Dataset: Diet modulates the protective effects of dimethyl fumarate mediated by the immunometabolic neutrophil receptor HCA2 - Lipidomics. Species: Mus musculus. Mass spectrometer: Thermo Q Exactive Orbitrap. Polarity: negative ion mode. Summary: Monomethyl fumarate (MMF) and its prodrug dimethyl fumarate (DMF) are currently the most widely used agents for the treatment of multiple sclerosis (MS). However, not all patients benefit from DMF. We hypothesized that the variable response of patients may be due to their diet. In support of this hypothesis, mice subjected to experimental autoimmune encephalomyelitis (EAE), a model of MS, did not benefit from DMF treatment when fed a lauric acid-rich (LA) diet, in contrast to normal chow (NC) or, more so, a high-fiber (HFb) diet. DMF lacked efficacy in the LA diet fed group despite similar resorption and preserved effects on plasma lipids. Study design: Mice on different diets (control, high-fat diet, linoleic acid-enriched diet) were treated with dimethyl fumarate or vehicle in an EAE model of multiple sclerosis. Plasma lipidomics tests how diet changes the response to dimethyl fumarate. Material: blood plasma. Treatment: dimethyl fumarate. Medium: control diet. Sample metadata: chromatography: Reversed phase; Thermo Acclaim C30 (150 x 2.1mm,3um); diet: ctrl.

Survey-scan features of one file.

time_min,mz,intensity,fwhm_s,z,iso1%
1.28,1490.7299,2.9e5,10,1,99
1.28,534.8493,2.7e5,9,-,-
1.28,480.7052,2.6e5,9,-,-
1.28,374.0518,2.2e5,12,-,-
1.32,349.0016,7.2e5,14,-,-
1.32,395.0953,3.4e5,15,-,-
1.32,256.1090,2.4e5,18,-,-
1.32,1434.7697,2.3e5,13,-,-
1.37,253.0501,2.2e5,12,-,-
1.41,398.1003,6.7e5,11,-,-
1.41,428.1109,5.4e5,11,-,-
1.41,281.1389,4.8e5,11,-,-
1.41,393.2543,4.3e5,14,-,-
1.41,1662.9365,4.0e5,8,-,-
1.41,335.0471,3.9e5,17,-,-
1.41,512.2683,3.7e5,15,-,-
1.41,269.0451,2.7e5,13,-,-
1.41,352.9965,1.8e5,11,-,-
1.41,316.0416,1.3e5,8,-,-
1.45,351.0116,6.4e5,11,-,-
1.45,313.0650,5.3e5,13,-,-
1.45,273.1703,4.0e5,11,-,-
1.45,496.2735,2.4e5,13,-,-
1.45,363.2175,2.2e5,10,-,-
1.45,291.0659,1.8e5,11,-,-
1.45,359.1880,1.4e5,13,-,-
1.50,283.1548,5.5e5,19,-,-
1.50,353.0099,7.1e4,14,-,-
1.55,347.0026,3.9e5,14,-,-
1.55,331.1913,3.2e5,8,-,-
1.55,300.0047,3.0e5,59,-,-
1.55,403.2697,2.6e5,11,-,-
1.55,315.1270,1.6e5,11,-,-
1.55,453.2856,1.5e5,11,-,-
1.55,496.3045,1.3e5,11,-,-
1.55,327.2174,7.5e4,11,-,-
1.55,273.0723,6.9e4,19,-,-
1.58,556.3255,2.7e5,8,-,-
1.58,493.3020,1.1e5,11,-,-
1.58,485.2902,8.5e4,8,-,-
1.58,580.3258,7.7e4,14,-,-
1.62,497.1669,4.3e5,13,1,33
1.62,419.0782,2.8e5,8,-,-
1.62,357.0289,1.9e5,29,-,-
1.62,427.1693,1.7e5,11,-,-
1.62,703.0384,1.1e5,12,-,-
1.62,270.1707,7.0e4,9,-,-
1.62,295.1084,6.5e4,11,-,-
1.62,295.1547,5.4e4,11,-,-
1.62,550.3144,4.6e4,9,-,-
1.64,315.0412,5.5e5,65,-,-
1.64,365.0232,2.9e5,11,-,-
1.64,309.0405,2.4e5,11,-,-
1.64,405.2642,2.2e5,11,-,-
1.64,309.1704,1.1e5,14,-,-
1.64,367.0203,1.1e5,9,-,-
1.64,687.0716,9.0e4,11,-,-
1.64,360.0255,8.6e4,8,-,-
1.64,281.1756,7.9e4,17,-,-
1.64,725.0212,7.8e4,14,-,-
1.68,395.2434,5.6e5,12,1,24
1.68,501.3220,2.6e5,12,1,30
1.68,431.2202,1.9e5,11,1,26
1.68,393.2282,8.5e4,10,-,-
1.68,438.2129,7.2e4,8,-,-
1.73,311.2225,2.5e5,17,1,23
1.73,293.1756,2.2e5,13,-,-
1.73,487.3427,6.5e4,12,-,-
1.73,346.0554,6.2e4,8,-,-
1.73,499.3072,5.4e4,12,-,-
1.73,658.0682,5.4e4,22,-,-
1.73,458.2160,5.1e4,8,-,-
1.76,267.1136,2.9e5,10,1,14
1.76,341.9992,2.6e5,61,-,-
1.76,420.2178,2.1e5,11,1,27
1.76,349.2379,1.7e5,10,1,23
1.76,263.1649,1.5e5,12,-,-
1.76,457.2127,9.4e4,10,-,-
1.76,348.2329,6.7e4,11,-,-
1.76,459.2098,6.1e4,11,-,-
1.76,493.1893,5.5e4,8,-,-
1.76,688.9969,4.9e4,8,-,-
1.76,491.3381,4.8e4,8,-,-
1.76,680.0502,4.5e4,15,-,-
1.80,471.3112,6.6e4,14,1,37
1.80,387.2748,5.9e4,16,-,-
1.80,391.2852,5.2e4,19,-,-
1.82,634.1525,5.1e4,8,-,-
1.82,445.2956,4.2e4,12,-,-
1.84,313.2382,4.0e5,25,1,17
1.84,485.3271,1.6e5,12,1,35
1.84,584.3570,5.4e4,8,-,-
1.84,702.0328,4.2e4,23,-,-
1.84,590.1618,4.2e4,11,-,-
1.84,323.1862,3.9e4,16,-,-
1.84,478.1982,3.6e4,11,-,-
1.84,524.3356,3.6e4,11,-,-
1.87,343.0624,6.0e4,11,-,-
1.87,733.9718,3.9e4,30,-,-
1.91,283.1913,7.1e4,13,-,-
1.91,655.4431,5.7e4,17,-,-
1.91,685.2887,4.3e4,11,-,-
1.93,377.1613,9.3e4,10,-,-
1.93,710.9798,7.4e4,34,-,-
1.93,403.0656,5.0e4,12,-,-
1.93,413.1904,4.9e4,7,-,-
1.93,321.2069,3.7e4,13,-,-
1.93,295.1911,3.7e4,14,-,-
1.93,667.1556,3.5e4,6,-,-
1.96,277.1807,1.8e5,9,1,21
1.96,425.2679,6.9e4,8,-,-
1.96,435.2962,6.5e4,9,-,-
1.96,333.1353,5.7e4,9,-,-
1.96,350.1254,5.2e4,11,-,-
1.96,315.1367,4.2e4,8,-,-
1.96,345.1680,4.0e4,8,-,-
1.99,323.1062,4.5e4,8,-,-
2.02,297.1527,5.7e5,13,1,21
2.02,457.3323,1.5e5,15,1,30
2.02,377.2694,5.0e4,13,-,-
2.02,293.2122,3.6e4,13,-,-
2.09,485.0687,1.0e5,14,1,18
2.09,536.2993,7.1e4,16,-,-
2.09,525.3200,4.7e4,9,-,-
2.09,711.9858,4.3e4,37,-,-
2.15,610.3149,1.1e5,14,1,50
2.15,550.2944,8.5e4,11,-,-
2.15,301.2170,6.7e4,12,-,-
2.15,327.1798,4.6e4,10,-,-
2.15,389.2695,3.9e4,7,-,-
2.19,309.1739,5.2e5,10,1,16
2.19,483.3114,1.0e5,12,1,47
2.19,654.3030,9.7e4,10,-,-
2.19,630.3411,5.5e4,10,-,-
2.23,315.2536,1.9e5,10,-,-
2.23,643.2892,9.2e4,10,-,-
2.23,751.4768,3.8e4,14,-,-
2.26,277.2169,1.0e5,10,-,-
2.26,630.3027,9.5e4,12,-,-
2.26,498.2620,9.4e4,9,-,-
2.26,606.3417,6.5e4,7,-,-
2.26,323.1684,4.2e4,10,-,-
2.30,452.2778,4.0e5,10,-,-
2.30,311.2224,3.0e5,13,-,-
2.30,474.2623,2.5e5,13,-,-
2.30,295.2274,2.3e5,10,-,-
2.30,761.5058,1.3e5,16,-,-
2.30,641.4624,8.7e4,10,-,-
2.30,550.3145,6.9e4,9,-,-
2.35,353.1998,5.8e5,9,-,-
2.41,429.3004,4.0e5,9,-,-
2.41,606.3023,2.9e5,6,-,-
2.45,1105.6452,5.9e5,12,-,-
2.84,492.3087,2.9e5,11,-,-
2.93,1581.0097,5.0e5,11,1,64
2.93,305.2478,5.0e5,11,-,-
3.07,1666.9628,6.7e5,15,-,-
3.11,293.1749,3.2e5,24,-,-
3.18,516.3323,4.3e5,15,-,-
3.22,616.3617,5.6e5,21,-,-
3.27,1197.6515,5.2e5,11,-,-
3.32,999.6403,4.1e5,12,-,-
3.32,556.3172,2.8e5,11,-,-
3.37,484.3306,4.0e5,8,-,-
3.37,553.3241,3.2e5,8,-,-
3.37,2058.2463,2.8e5,14,-,-
3.37,2103.2718,2.4e5,14,-,-
3.37,315.0409,2.3e5,40,-,-
3.41,1970.1957,6.0e5,18,1,86
3.41,2014.2230,4.3e5,14,1,97
3.41,546.2807,2.1e5,8,-,-
3.41,770.3078,1.6e5,8,-,-
3.41,2148.3061,1.4e5,8,-,-
3.41,378.2408,1.3e5,14,-,-
3.46,1926.1702,5.8e5,17,1,102
3.46,524.3350,4.8e5,17,1,25
3.46,464.3136,4.0e5,12,1,21
3.46,660.3489,1.5e5,12,-,-
3.46,307.2635,1.3e5,12,-,-
3.46,533.3841,9.7e4,17,-,-
3.46,496.3038,9.4e4,12,-,-
3.51,1838.1210,7.0e5,17,1,103
3.51,1882.1449,6.3e5,17,1,106
3.51,1794.0939,6.3e5,17,1,117
3.51,691.3977,2.8e5,9,-,-
3.51,701.4265,2.5e5,9,1,48
3.51,746.4557,1.0e5,12,-,-
3.51,1951.1364,7.7e4,12,-,-
3.51,505.3122,5.2e4,17,-,-
3.51,744.2929,5.1e4,14,-,-
3.51,677.3083,3.9e4,17,-,-
3.56,1706.0435,6.3e5,17,1,94
3.56,1750.0682,5.9e5,20,1,100
3.61,1662.0176,4.3e5,17,1,100
3.61,1617.9905,4.2e5,17,1,73
3.61,1573.9644,3.2e5,15,1,75
3.61,594.3386,1.4e5,12,-,-
3.61,540.1615,7.9e4,17,-,-
3.61,662.3259,7.5e4,12,-,-
3.61,676.1624,5.7e4,26,-,-
